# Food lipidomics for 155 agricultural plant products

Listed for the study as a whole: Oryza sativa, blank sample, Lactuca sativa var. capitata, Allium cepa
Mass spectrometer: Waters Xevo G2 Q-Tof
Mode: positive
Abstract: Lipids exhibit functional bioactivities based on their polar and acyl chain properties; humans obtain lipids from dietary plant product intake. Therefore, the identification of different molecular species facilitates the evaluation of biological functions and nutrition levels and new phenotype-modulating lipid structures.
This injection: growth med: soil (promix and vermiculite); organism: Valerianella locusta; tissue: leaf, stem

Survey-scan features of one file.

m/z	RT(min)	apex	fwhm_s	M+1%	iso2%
129.1027	8.60	5.0e2	6	-	-
690.5141	8.60	4.9e2	5	-	-
338.3409	8.60	4.3e2	6	-	-
912.8249	8.60	3.8e2	5	-	-
279.1572	8.60	3.2e2	7	-	-
783.5768	8.60	2.7e2	6	-	-
876.8015	8.61	1.3e3	4	-	-
959.8346	8.61	4.2e2	3	62	-
751.7161	8.61	3.4e2	5	-	-
750.7032	8.62	3.7e2	5	-	-
880.7521	8.62	3.2e2	6	-	-
1104.6826	8.63	8.4e2	3	-	-
391.2881	8.63	8.1e2	6	-	-
1105.7051	8.63	7.3e2	5	83	30
396.3629	8.63	6.3e2	4	-	-
905.7477	8.63	6.3e2	6	-	-
391.2679	8.63	4.9e2	6	-	-
1130.8993	8.64	3.9e2	3	-	-
691.4964	8.64	3.2e2	5	-	-
1019.7915	8.65	6.3e2	3	-	-
784.5509	8.65	6.3e2	3	-	-
941.8393	8.65	5.3e2	6	81	-
411.3866	8.65	4.0e2	7	-	-
692.6318	8.65	3.6e2	4	-	-
322.2616	8.65	3.2e2	3	-	-
863.8121	8.65	3.2e2	2	-	-
903.8376	8.65	2.8e2	8	-	-
582.6171	8.66	7.9e2	9	55	-
894.5349	8.66	6.8e2	4	-	-
1018.8285	8.66	3.4e2	6	-	-
1103.6874	8.67	6.6e2	8	-	-
801.7706	8.67	6.1e2	7	-	-
692.6224	8.67	5.2e2	11	-	-
1105.7349	8.67	4.8e2	5	-	-
167.0315	8.67	4.0e2	3	-	-
862.7938	8.68	1.2e3	7	-	-
799.6251	8.68	4.3e2	5	-	-
219.1790	8.68	3.8e2	5	-	-
799.6600	8.68	2.7e2	4	-	-
766.6531	8.69	5.4e2	5	-	-
895.5449	8.69	4.9e2	5	-	-
709.5905	8.69	4.4e2	3	-	-
188.9583	8.70	5.2e2	3	-	-
780.5628	8.70	3.7e2	10	-	-
801.7299	8.70	3.4e2	7	-	-
688.4736	8.70	2.8e2	3	-	-
852.7739	8.70	2.8e2	4	-	-
745.6647	8.70	2.8e2	5	-	-
687.6041	8.71	5.9e2	4	-	-
840.7428	8.71	3.8e2	3	-	-
1103.7017	8.72	5.0e2	4	-	-
1020.8933	8.72	4.2e2	7	-	-
902.8212	8.72	4.2e2	2	-	-
756.5369	8.72	4.2e2	2	-	-
338.3444	8.73	5.4e2	2	-	-
177.1644	8.73	5.3e2	3	-	-
756.5524	8.73	5.0e2	8	-	-
965.8302	8.73	3.2e2	5	-	-
1420.9934	8.73	3.0e2	4	-	-
715.5101	8.73	2.9e2	3	-	-
679.6319	8.73	2.8e2	3	-	-
888.7864	8.73	5.5e2	6	-	-
169.1367	8.73	2.9e2	5	-	-
716.5076	8.73	2.8e2	5	-	-
207.1611	8.73	2.7e2	1	-	-
537.4419	8.74	1.2e3	21	-	-
149.0242	8.74	1.2e3	12	-	-
170.1319	8.74	8.8e2	6	-	-
392.2866	8.74	4.3e2	10	-	-
1106.7150	8.74	3.8e2	2	-	-
1023.9112	8.74	3.5e2	1	-	-
688.4868	8.74	3.3e2	2	-	-
895.5606	8.74	3.0e2	4	-	-
979.8482	8.74	2.8e2	5	-	-
188.9614	8.74	7.0e2	1	-	-
928.8406	8.74	6.2e2	1	-	-
865.7811	8.74	4.5e2	4	-	-
171.1516	8.74	3.7e2	3	-	-
697.4793	8.74	3.0e2	2	-	-
758.5710	8.75	4.3e2	2	-	-
803.7592	8.75	4.1e2	2	-	-
712.4907	8.75	3.0e2	5	-	-
338.3374	8.75	5.8e2	2	-	-
914.8170	8.75	4.2e2	13	-	-
852.7997	8.75	3.5e2	2	-	-
941.8016	8.75	3.0e2	3	-	-
690.5015	8.75	7.9e2	13	-	-
929.8463	8.75	4.4e2	2	-	-
750.7128	8.75	3.3e2	6	-	-
802.7774	8.75	2.9e2	6	-	-
427.3787	8.75	2.9e2	2	-	-
781.5460	8.75	2.6e2	1	-	-
940.8265	8.76	8.7e2	9	-	-
171.1481	8.76	3.8e2	1	-	-
952.8337	8.76	3.8e2	11	-	-
190.9583	8.76	6.9e2	10	-	-
680.6280	8.76	4.4e2	2	-	-
167.0363	8.76	4.2e2	6	-	-
207.1577	8.76	3.7e2	3	-	-
1277.3593	8.76	3.5e2	4	98	-
